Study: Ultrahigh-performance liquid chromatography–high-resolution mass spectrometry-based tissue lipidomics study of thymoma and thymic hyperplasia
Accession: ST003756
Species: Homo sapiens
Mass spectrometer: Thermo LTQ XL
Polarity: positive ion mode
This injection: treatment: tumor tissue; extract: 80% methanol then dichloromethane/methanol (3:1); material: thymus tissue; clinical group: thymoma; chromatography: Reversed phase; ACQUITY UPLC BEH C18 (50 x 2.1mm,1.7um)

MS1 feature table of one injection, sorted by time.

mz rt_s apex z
703.505 92 1.3e4 2
477.345 92 1.2e4 1
512.335 92 4.7e3 -
294.981 92 4.7e3 -
100.111 94 2.3e4 -
807.554 94 1.3e4 1
656.528 94 7.0e3 -
728.482 94 5.9e3 1
356.326 94 5.2e3 -
145.169 95 7.6e4 -
174.160 96 7.5e4 -
367.367 96 4.4e4 1
486.356 96 3.0e4 1
395.398 96 2.2e4 1
681.492 96 1.7e4 2
367.225 96 7.5e3 -
834.583 96 7.0e3 -
221.060 96 6.8e3 -
612.501 96 6.8e3 -
412.283 96 6.1e3 -
806.552 97 3.3e4 -
338.341 97 1.0e4 1
874.577 97 9.4e3 1
659.479 98 2.3e4 2
560.392 98 5.4e3 -
324.216 99 2.0e4 1
384.934 99 5.3e3 -
459.413 99 4.4e3 1
637.466 100 2.7e4 2
596.407 100 1.1e4 1
568.476 100 5.7e3 -
500.466 101 6.6e4 1
470.361 101 1.4e4 1
486.391 101 4.6e3 -
788.542 102 5.1e4 1
615.453 102 1.8e4 2
169.088 102 4.7e3 -
790.558 104 7.1e4 1
167.012 104 4.8e4 1
186.043 104 4.2e4 -
